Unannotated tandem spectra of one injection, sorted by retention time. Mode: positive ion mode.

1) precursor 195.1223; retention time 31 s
                 Mass    Relative intensity
===========================================
             100.0757                   100
             106.0647                     7
             107.0488                     8
             108.0786                     9
             121.0298                    18
             122.0611                     8
             122.0823                     7
             135.0447                     8
             135.0927                    12
             137.1064                     9
             147.0914                     9
             148.1142                     7
             149.1081                    10
             150.0909                     8
             152.0493                     8
             155.0582                    12
             178.1244                     7
             179.1161                     8

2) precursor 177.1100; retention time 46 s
                 Mass    Relative intensity
===========================================
              81.0697                     8
              95.0858                     9
              97.0648                   100
             117.0569                    11
             118.0640                    15
             130.0627                    12
             131.0722                    16
             132.0804                    25
             136.0772                     9
             141.0535                     8
             141.0905                     9
             146.0962                    59
             147.1016                    19
             148.0747                    16
             148.1107                    18
             149.1150                     7
             159.0912                    61
             160.1022                    15

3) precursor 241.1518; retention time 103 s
                 Mass    Relative intensity
===========================================
              79.0545                     2
              81.0699                    15
              84.0442                     3
              84.0811                    17
              93.0690                     2
              95.0852                     7
             102.0916                   100
             103.0946                     3
             105.0347                     3
             108.0680                     2
             123.1168                    33
             128.1066                     9
             130.0491                     3
             177.1386                    23
             178.1430                     3
             184.1700                     4
             205.1333                     4
             223.1436                     4

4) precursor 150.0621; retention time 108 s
                 Mass    Relative intensity
===========================================
              77.0388                    28
              95.0492                    21
             103.0525                     6
             105.0346                   100
             106.0367                    16
             109.0510                     5
             134.0918                     7

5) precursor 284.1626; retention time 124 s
                 Mass    Relative intensity
===========================================
              89.0593                    15
             100.0764                     9
             114.0663                   100
             115.0692                     7
             128.1068                     9
             165.1366                     7
             177.1368                    21
             193.1346                    11
             194.1175                     9
             217.0367                     8
             219.1498                    26
             221.1662                    15
             237.1605                    15
             249.1602                    60
             250.1611                    12
             265.1525                     7
             267.1684                    28
             284.1591                     8

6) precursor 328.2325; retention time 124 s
                 Mass    Relative intensity
===========================================
             100.0778                     6
             105.0327                    38
             114.0902                     7
             120.0778                     9
             149.0291                     6
             149.0595                   100
             168.0990                     5
             173.0938                     7
             183.1010                     6
             185.0495                     5
             199.0289                     5
             235.1407                     6
             237.1606                     5
             265.1545                     8
             280.1656                    11
             291.1757                     5
             309.1759                     8
             326.1721                    12

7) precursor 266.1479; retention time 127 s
                 Mass    Relative intensity
===========================================
             108.0794                    14
             120.0815                    16
             121.0846                    13
             134.0981                     8
             136.1108                     8
             148.1155                     8
             164.0723                    10
             165.0789                     8
             178.0907                    10
             192.1503                    14
             194.1650                    10
             209.1272                    17
             222.1512                    19
             223.1537                     9
             238.1559                    17
             247.1073                    10
             248.1272                    24
             266.1460                   100

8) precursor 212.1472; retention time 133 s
                 Mass    Relative intensity
===========================================
              81.0447                    12
              82.0526                    20
              83.0562                     3
              95.0601                    13
              96.0658                     3
             105.0335                    12
             109.0749                     5
             121.0758                     4
             122.0833                     3
             123.0913                     4
             149.0585                     4
             151.1216                     2
             165.1384                    63
             166.1416                    10
             193.1330                   100
             194.1363                    17
             195.1456                     4

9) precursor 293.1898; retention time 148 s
                 Mass    Relative intensity
===========================================
              81.0701                    11
              84.0794                    10
              99.0429                     9
             102.0906                    47
             121.0785                     9
             123.1157                    35
             144.0622                     8
             145.0484                    76
             202.1068                   100
             203.1110                    14
             258.1858                    10
             259.1465                     8
             275.1750                     8
             276.1576                    13
             276.1969                    11
             277.1555                    10
             291.1639                     9
             293.1884                    12

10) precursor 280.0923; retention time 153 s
                 Mass    Relative intensity
===========================================
              92.0491                    36
              93.0543                     4
              95.0598                     4
             108.0439                    55
             109.0469                     4
             110.0594                     6
             122.0707                     9
             123.0784                     5
             124.0864                   100
             125.0710                     4
             125.0889                     8
             156.0108                    47
             157.0138                     4
             186.0323                    14
             204.0430                    58
             205.0460                     7
             213.1128                    20
             214.1166                     3

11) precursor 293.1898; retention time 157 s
                 Mass    Relative intensity
===========================================
              81.0693                    13
              84.0807                    10
              95.0852                     4
              99.0433                     6
             101.0234                     4
             102.0906                    60
             103.0934                     4
             120.0796                     4
             123.1161                    42
             124.1189                     5
             128.1062                     6
             145.0490                    54
             146.0548                     4
             193.1373                    12
             202.1064                   100
             203.1092                    12
             228.1229                     6
             276.1937                     4

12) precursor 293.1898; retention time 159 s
                 Mass    Relative intensity
===========================================
              81.0697                    16
              84.0806                    16
              95.0842                     4
              99.0436                    10
             101.0225                     8
             102.0909                    75
             103.0946                     5
             123.1162                    45
             124.1191                     4
             128.1062                     9
             145.0489                    72
             146.0530                     6
             162.0757                     3
             193.1379                     7
             202.1065                   100
             203.1097                    11
             228.1222                     7
             284.1845                     2

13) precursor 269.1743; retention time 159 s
                 Mass    Relative intensity
===========================================
              93.0690                    47
              95.0846                    61
             105.0691                    71
             107.0852                    92
             109.1002                    50
             119.0845                    71
             121.1014                    45
             131.0854                    49
             133.1006                   100
             135.0801                    64
             145.1010                    53
             147.1154                    51
             163.1107                    46
             163.1476                    46
             173.1306                    54
             179.1060                    92
             251.1747                    79
             267.1187                    59

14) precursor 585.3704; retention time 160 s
                 Mass    Relative intensity
===========================================
             102.0908                    52
             123.1154                     8
             202.1072                    48
             269.1746                     8
             283.1129                    10
             283.1494                    15
             284.1838                    18
             301.0708                    77
             302.0717                    10
             302.1955                     9
             307.1131                    27
             309.1295                    14
             311.1469                     9
             323.1447                    14
             325.1601                    15
             385.2682                    14
             402.2118                    10
             585.3715                   100

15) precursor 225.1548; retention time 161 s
                 Mass    Relative intensity
===========================================
              91.0542                     5
              95.0601                     6
              96.0677                     9
             107.0843                     4
             109.0752                    11
             110.0831                    26
             122.0831                     4
             123.0898                    16
             124.0980                     6
             149.0987                     4
             151.1200                     4
             177.1365                     7
             179.1537                    34
             181.0479                     5
             207.1479                   100
             208.1531                    11
             223.1487                    15
             225.1588                    37

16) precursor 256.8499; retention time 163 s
                 Mass    Relative intensity
===========================================
              79.0535                     4
              81.0694                    21
              84.0806                    17
              85.0646                     3
              95.0850                     6
              99.0433                     7
             101.0236                     5
             102.0908                   100
             103.0940                     5
             123.1161                    41
             124.1182                     3
             128.1059                    12
             145.0488                    43
             146.0525                     3
             184.1689                     3
             193.1368                     3
             202.1065                    49
             203.1086                     4

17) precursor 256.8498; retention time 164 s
                 Mass    Relative intensity
===========================================
              67.0543                     3
              79.0548                     4
              81.0693                    26
              84.0805                    19
              85.0646                     3
              95.0850                     7
              99.0439                     7
             101.0227                     7
             102.0909                   100
             103.0938                     5
             123.1164                    38
             124.1189                     4
             128.1068                    10
             145.0492                    33
             146.0526                     3
             184.1696                     4
             202.1064                    36
             203.1091                     3

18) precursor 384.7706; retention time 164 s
                 Mass    Relative intensity
===========================================
              84.0806                    11
              95.0845                    18
             102.0910                   100
             123.0800                    18
             123.1167                    28
             135.1165                     7
             136.0751                     9
             145.0499                     8
             149.0948                    18
             161.1318                     8
             202.1059                    38
             207.1373                    20
             284.1854                    12
             302.1966                     7
             367.2222                     8
             369.2373                    10
             383.1693                     9
             383.2093                    20

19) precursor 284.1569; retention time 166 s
                 Mass    Relative intensity
===========================================
              99.0443                    11
             114.0659                    50
             125.0623                     9
             135.0818                    15
             137.0595                     9
             140.0799                    20
             167.0722                    11
             170.0551                    51
             177.1366                    23
             191.1536                    11
             205.1197                    10
             237.1587                    10
             247.1434                    21
             249.1571                    11
             265.1426                   100
             265.1873                    15
             266.1420                    22
             284.1543                    40

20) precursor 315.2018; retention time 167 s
                 Mass    Relative intensity
===========================================
             102.0898                    13
             105.0335                    32
             137.0606                    13
             149.0593                   100
             177.1375                    44
             205.1320                    31
             219.1496                    13
             223.1441                    68
             224.1492                    18
             233.0790                    15
             248.1013                    84
             259.1819                    18
             277.1894                    90
             278.1946                    15
             295.2002                    95
             296.2017                    13
             313.1756                    18
             313.2095                    57

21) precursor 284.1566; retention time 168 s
                 Mass    Relative intensity
===========================================
              81.0690                     9
              99.0441                    14
             107.0857                     9
             109.0737                    13
             114.0656                    40
             125.0604                    13
             135.0801                    21
             140.0809                    20
             145.1007                     9
             167.0690                    21
             170.0558                    45
             205.1232                     9
             247.1798                    10
             265.1394                   100
             265.1898                    16
             266.1433                    21
             267.1663                    10
             284.1557                    42

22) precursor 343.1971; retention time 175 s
                 Mass    Relative intensity
===========================================
              81.0703                     5
              84.0793                     7
              99.0441                     8
             102.0898                     7
             105.0318                     7
             123.1150                    14
             145.0489                    51
             162.0754                     5
             163.0747                     8
             181.0488                    13
             186.1479                     5
             202.1065                   100
             203.1098                     9
             243.1454                     5
             323.1924                    10
             324.2108                     7
             325.2152                     6
             341.1960                    19

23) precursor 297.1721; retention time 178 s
                 Mass    Relative intensity
===========================================
              81.0699                    23
              84.0802                    15
              99.0431                    18
             102.0905                   100
             115.0381                    15
             123.1162                    52
             145.0488                    53
             159.0643                    31
             191.1532                    41
             193.1376                    13
             202.1060                    96
             207.1480                    20
             216.1216                    43
             219.1478                    20
             237.1576                    33
             261.1571                    22
             279.1692                    41
             297.1755                    39

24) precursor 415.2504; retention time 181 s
                 Mass    Relative intensity
===========================================
              99.0436                    37
             123.1169                    21
             143.1068                    18
             170.1170                    18
             191.1106                    19
             202.1054                    63
             216.1178                    22
             225.1073                    43
             231.0518                    18
             239.1251                    35
             249.0657                    25
             293.1834                   100
             294.1935                    19
             395.2155                    17
             395.2511                    20
             412.2570                    17
             413.1718                    34
             413.2259                    76

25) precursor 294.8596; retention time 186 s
                 Mass    Relative intensity
===========================================
              81.0699                    23
              84.0808                    24
              95.0849                    13
              99.0433                    28
             102.0904                    98
             115.0385                    12
             123.1159                    64
             145.0486                    76
             159.0647                    33
             193.1362                    11
             202.1057                   100
             203.1106                    14
             216.1211                    47
             261.1588                    10
             276.1616                    11
             277.1867                    11
             279.1697                    13
             293.1895                    12

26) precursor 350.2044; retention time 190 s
                 Mass    Relative intensity
===========================================
              81.0697                     7
              84.0806                     7
              99.0437                    11
             101.0213                     5
             102.0912                    10
             115.0383                     6
             123.1156                    30
             143.0935                    18
             145.0484                    48
             159.0643                    21
             202.1059                   100
             203.1091                     8
             216.1209                    38
             217.1257                     5
             228.1210                     7
             243.1442                     6
             324.2138                     7
             348.2167                     5

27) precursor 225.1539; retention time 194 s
                 Mass    Relative intensity
===========================================
              95.0587                     4
             105.0691                     6
             109.0753                    14
             119.0851                     4
             121.1005                     4
             122.0824                    23
             123.0804                     9
             133.0997                     4
             149.0941                     5
             150.0794                     5
             151.1202                     7
             152.1299                    23
             165.1366                    10
             179.1529                    95
             180.1566                     8
             207.1476                   100
             208.1499                     9
             225.1576                    13

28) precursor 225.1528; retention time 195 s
                 Mass    Relative intensity
===========================================
              81.0429                     7
              95.0844                     7
             105.0680                     8
             109.0657                     8
             119.0861                     7
             121.0995                     8
             122.0821                    17
             123.0803                    11
             133.1006                     7
             145.0995                     7
             149.0950                    10
             151.1188                    17
             152.1296                    22
             165.1353                    11
             179.1525                   100
             180.1566                     7
             207.1478                    96
             208.1484                    11

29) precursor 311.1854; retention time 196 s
                 Mass    Relative intensity
===========================================
             109.0655                    31
             119.0847                    29
             123.0784                    30
             125.0586                    34
             140.0797                   100
             149.0591                    35
             151.0388                    52
             165.1371                    57
             177.1323                    28
             196.0940                    28
             219.1474                    32
             221.1998                    38
             255.1678                    45
             275.1730                    33
             291.2037                    39
             293.1815                    96
             309.1649                    51
             309.2159                    31

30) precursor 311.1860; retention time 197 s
                 Mass    Relative intensity
===========================================
              95.0856                    19
             109.0634                    20
             123.0785                    29
             125.0579                    29
             125.0940                    19
             140.0810                    95
             145.1004                    20
             149.0588                    26
             149.0963                    29
             151.0383                    78
             247.1768                    18
             251.1735                    22
             265.1894                    27
             275.1718                    30
             293.1830                   100
             294.1894                    23
             309.1662                    31
             309.2184                    21

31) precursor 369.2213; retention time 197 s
                 Mass    Relative intensity
===========================================
              99.0436                     4
             107.0843                     5
             123.0808                     4
             137.0945                     5
             149.0957                     4
             172.1327                     7
             181.0487                     6
             259.1770                     5
             331.1898                     6
             332.2205                     5
             349.1968                    26
             350.2030                     6
             351.1755                     5
             351.2171                    21
             352.2144                     5
             367.1716                    39
             367.2061                    76
             369.2217                   100

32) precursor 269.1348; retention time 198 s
                 Mass    Relative intensity
===========================================
             128.0605                    23
             129.0680                    44
             131.0848                    44
             134.0950                    72
             141.0682                    22
             144.0559                    35
             157.0629                    24
             159.0791                    87
             161.0995                    20
             162.0905                    21
             170.0716                    27
             171.0799                    20
             187.0747                    42
             203.0682                    25
             204.0761                    42
             233.1621                    23
             249.1106                    57
             267.1544                   100

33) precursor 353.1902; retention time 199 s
                 Mass    Relative intensity
===========================================
             107.0491                     8
             120.0784                    10
             135.0778                     6
             146.0589                    15
             163.0882                     7
             181.0980                     9
             192.0648                     8
             267.1677                     6
             294.2386                     9
             333.1659                    11
             333.2261                     8
             334.2012                     6
             335.1882                     6
             335.2296                    13
             337.2083                     7
             351.1759                    49
             351.2227                    14
             353.1912                   100

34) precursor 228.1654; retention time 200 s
                 Mass    Relative intensity
===========================================
              81.0699                    22
              85.0642                    16
              91.0540                    20
              93.0698                    25
              95.0489                    15
              95.0844                    32
              97.0637                    33
             105.0686                    23
             107.0843                    43
             109.0637                    26
             109.1003                   100
             119.0842                    16
             121.1005                    25
             123.0793                    59
             133.1000                    37
             135.0793                    16
             149.1306                    19
             151.1104                    96

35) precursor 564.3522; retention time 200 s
                 Mass    Relative intensity
===========================================
              89.0588                    51
             133.0850                    80
             177.1102                    23
             227.1634                    14
             249.1093                    15
             265.1422                    11
             267.1542                   100
             268.1601                    13
             293.1342                    11
             307.1512                    17
             319.1042                    10
             320.1955                    18
             321.1274                    16
             323.1456                    47
             404.0947                    20
             547.3289                    13
             561.3463                    10
             562.3240                    12

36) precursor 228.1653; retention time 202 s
                 Mass    Relative intensity
===========================================
              81.0693                    19
              91.0531                    16
              93.0690                    22
              95.0482                    13
              95.0850                    30
              97.0634                    25
             105.0694                    22
             107.0844                    38
             109.0646                    19
             109.0999                   100
             110.1041                    14
             119.0837                    17
             121.0999                    23
             123.0792                    56
             123.1144                    14
             133.1000                    36
             149.1305                    18
             151.1104                    75

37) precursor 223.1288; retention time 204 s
                 Mass    Relative intensity
===========================================
              71.0496                    22
              81.0695                    23
              91.0529                    23
              93.0692                    27
              95.0849                    27
              97.0638                    21
             105.0688                    33
             107.0841                    42
             109.0648                    20
             109.1004                   100
             119.0839                    21
             121.0989                    21
             123.0794                    76
             133.0998                    43
             149.1313                    21
             151.1103                    60
             165.1382                    24
             189.1127                    20

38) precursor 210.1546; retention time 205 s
                 Mass    Relative intensity
===========================================
              79.0540                    24
              91.0540                    25
              93.0691                    42
              95.0846                    43
             105.0322                    52
             105.0701                    50
             107.0840                    33
             109.0632                    34
             109.1005                    32
             119.0839                    25
             121.0988                    22
             123.0786                   100
             131.0810                    21
             133.0991                    69
             135.0796                    26
             149.0587                    21
             151.1098                    58
             179.0016                    28

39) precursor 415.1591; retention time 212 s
                 Mass    Relative intensity
===========================================
             167.0683                     3
             171.0316                     3
             180.1005                     3
             189.0418                     5
             209.0467                     9
             227.0563                    33
             228.0610                     4
             245.0671                    93
             246.0701                    11
             259.1630                     4
             263.0774                   100
             264.0809                    13
             281.0871                     6
             294.1551                     4
             321.2150                     4
             395.2545                     5
             413.2576                    18
             415.1587                     8

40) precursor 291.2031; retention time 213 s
                 Mass    Relative intensity
===========================================
              96.0429                     6
             108.0795                     4
             109.0645                     4
             117.0564                     4
             122.0940                     3
             124.1105                     7
             132.0793                    28
             133.0853                     6
             134.0944                    17
             136.0741                     4
             152.1055                    29
             160.0738                    36
             161.0789                     3
             164.1411                     3
             170.1159                   100
             171.1191                     8
             178.0842                    91
             179.0868                     9

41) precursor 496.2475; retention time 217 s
                 Mass    Relative intensity
===========================================
             107.0477                   100
             108.0512                     9
             121.0628                     3
             133.0632                    27
             134.0660                     3
             145.0620                     4
             147.0787                    17
             149.0957                     2
             161.0951                     7
             187.1093                    33
             188.1136                     6
             281.1504                    25
             282.1533                     6
             283.1517                     2
             299.1592                     4
             493.2792                     3
             494.2970                     4

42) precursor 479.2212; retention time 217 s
                 Mass    Relative intensity
===========================================
             107.0476                   100
             108.0515                     9
             116.0684                     7
             120.0796                    11
             133.0639                    20
             145.0630                     7
             147.0785                    20
             149.0590                     9
             161.0941                     7
             187.1102                    30
             187.1418                    28
             215.1360                     7
             263.1368                     9
             281.1499                    12
             282.1554                     5
             460.2481                     6
             477.2615                     9
             479.2244                     7

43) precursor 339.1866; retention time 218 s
                 Mass    Relative intensity
===========================================
             124.0738                     5
             126.0899                     3
             136.0741                    36
             137.0779                     4
             149.0961                     2
             164.0688                   100
             165.0718                     8
             182.0796                    19
             249.1929                     3
             303.2020                     5
             321.2126                    12
             322.2086                     3
             337.1590                     4
             337.2020                     3

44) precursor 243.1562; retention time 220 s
                 Mass    Relative intensity
===========================================
              81.0687                    16
              93.0692                    22
              95.0588                    20
              95.0844                    27
              97.0637                    36
             105.0677                    12
             107.0490                    23
             107.0836                    22
             109.1001                    14
             111.0758                    12
             119.0838                    19
             121.0998                    26
             123.0809                    11
             137.0944                    12
             145.0994                    14
             149.0939                    11
             151.1212                   100
             181.1193                    11

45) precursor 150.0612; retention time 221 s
                 Mass    Relative intensity
===========================================
              77.0380                    21
              95.0480                    26
             105.0333                   100
             106.0366                    10

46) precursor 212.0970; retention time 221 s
                 Mass    Relative intensity
===========================================
              77.0381                     7
              95.0481                     9
             105.0325                   100
             106.0359                    12
             149.0580                    53
             150.0615                     8

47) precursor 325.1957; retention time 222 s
                 Mass    Relative intensity
===========================================
             105.0329                     7
             108.0793                     7
             123.0782                     3
             149.0582                     3
             165.1357                     3
             168.0990                     3
             180.0997                     8
             197.0110                     4
             222.0803                     3
             230.0659                     3
             305.2195                     3
             306.2030                     4
             307.1993                     4
             307.2318                     3
             323.1433                     3
             323.1802                    10
             323.2291                     5
             325.1944                   100

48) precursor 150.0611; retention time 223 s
                 Mass    Relative intensity
===========================================
              77.0380                    23
              95.0479                    26
             105.0334                   100
             106.0367                    10
             150.0620                     2

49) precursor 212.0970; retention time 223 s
                 Mass    Relative intensity
===========================================
              77.0380                     7
              95.0480                    10
             105.0325                   100
             106.0361                    11
             149.0578                    50
             150.0612                     7

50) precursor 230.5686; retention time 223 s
                 Mass    Relative intensity
===========================================
              77.0380                     5
              95.0480                     7
             105.0324                   100
             106.0356                    10
             149.0579                    74
             150.0615                    10
             160.9894                     2
             178.9991                     5
             197.0093                     7
             215.0197                    11

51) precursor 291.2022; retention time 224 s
                 Mass    Relative intensity
===========================================
             107.0840                    14
             132.0789                    31
             133.0972                    10
             134.0952                    17
             135.0791                     9
             152.1048                    25
             160.0736                    42
             168.0636                    50
             170.1159                   100
             171.1158                    11
             178.0836                    83
             197.0088                    17
             215.0207                    24
             273.1336                    14
             274.1363                    47
             275.2073                    13
             289.1584                    64
             291.2000                    13

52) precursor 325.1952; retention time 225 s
                 Mass    Relative intensity
===========================================
             107.0835                     6
             109.0627                     5
             119.0845                     5
             123.0797                     6
             133.0990                     6
             147.1160                     5
             149.0933                     7
             151.0739                     5
             151.1167                     6
             163.1102                     6
             278.2066                     9
             289.2243                    10
             305.2185                    12
             307.2318                     9
             323.1429                    11
             323.1792                    19
             323.2297                     9
             325.1939                   100

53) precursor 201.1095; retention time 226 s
                 Mass    Relative intensity
===========================================
              67.0528                     8
              79.0528                    11
              81.0693                    25
              91.0508                     7
              93.0686                     9
              95.0841                    43
              99.0789                     7
             105.0443                     6
             111.0796                    10
             113.0946                   100
             114.0983                     9
             119.0835                     8
             123.0806                     8
             141.0914                     8
             142.0675                     5
             146.0834                    35
             159.0862                     6
             160.0959                     5

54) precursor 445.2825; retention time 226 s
                 Mass    Relative intensity
===========================================
              89.0585                    38
              93.0687                    11
             109.0643                    10
             123.0790                    12
             125.0940                    14
             133.0835                    36
             141.0893                    11
             155.1028                    11
             177.1090                    11
             180.0980                    10
             209.1170                    11
             233.0746                   100
             234.0799                    12
             301.0916                    18
             425.2603                    10
             442.2356                    11
             443.2171                    14
             443.2680                    16

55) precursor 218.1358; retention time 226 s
                 Mass    Relative intensity
===========================================
              81.0677                    13
              85.0253                     4
              91.0534                     4
              93.0683                     3
              95.0845                    29
              99.0414                     6
              99.0793                     8
             105.0350                     3
             105.0696                     7
             113.0945                   100
             119.0825                     4
             123.0784                     6
             129.0664                     5
             131.0800                     5
             134.0943                     4
             141.0886                    43
             160.1107                     3
             202.0708                     3

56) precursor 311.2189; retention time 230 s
                 Mass    Relative intensity
===========================================
              92.0483                    19
             105.0686                     3
             108.0428                    31
             119.0844                     3
             125.0573                     5
             138.1260                     6
             141.0511                     4
             145.0997                     4
             154.0595                    12
             155.0667                     8
             156.0095                    43
             156.0748                   100
             157.0123                     3
             157.0771                     6
             173.0562                     7
             218.0214                    10
             230.0776                     6
             245.0999                    14

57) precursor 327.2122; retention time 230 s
                 Mass    Relative intensity
===========================================
             107.0840                    42
             109.0633                    34
             109.0997                    50
             121.0989                    35
             123.0781                    36
             125.0575                   100
             127.0740                    28
             137.0948                    42
             149.0948                    42
             153.0891                    82
             163.1106                    26
             167.1045                    40
             195.0995                    40
             213.1100                    30
             289.2222                    30
             307.2347                    40
             325.1971                    37
             325.2432                    33

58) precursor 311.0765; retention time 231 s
                 Mass    Relative intensity
===========================================
              92.0482                    21
             108.0428                    38
             109.0461                     2
             110.0579                     3
             125.0569                     4
             127.0484                     4
             141.0514                     4
             154.0592                    12
             155.0666                     9
             156.0095                    45
             156.0749                   100
             157.0128                     3
             157.0774                     6
             173.0562                     8
             218.0201                     9
             230.0769                     5
             245.1002                    12
             311.0768                    20

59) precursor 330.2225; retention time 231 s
                 Mass    Relative intensity
===========================================
              95.0838                    15
              97.0633                    13
             105.0323                    20
             107.0841                    20
             109.0996                    60
             125.0580                   100
             135.0789                    19
             147.1161                    13
             149.0580                    88
             149.0945                    16
             149.1307                    17
             153.0892                    46
             167.1051                    32
             167.1403                    18
             195.0991                    52
             213.1098                    25
             277.1771                    22
             330.2231                    14

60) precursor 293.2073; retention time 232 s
                 Mass    Relative intensity
===========================================
              91.0522                    38
             105.0687                    52
             107.0837                    42
             109.0648                    38
             119.0844                    46
             123.0803                    34
             125.0580                    63
             133.0994                    50
             135.0797                    43
             145.1002                    36
             149.0944                    51
             153.0897                    50
             159.0900                    34
             160.0968                    61
             215.0202                    33
             273.1917                    86
             276.1911                    81
             291.2029                   100

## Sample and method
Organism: Homo sapiens
Acquired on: impact
Material: feces
Method: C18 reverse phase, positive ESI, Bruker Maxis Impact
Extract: methanol-water (1:1)
Clinical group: healthy
Title: SEED Grants - - Fecal
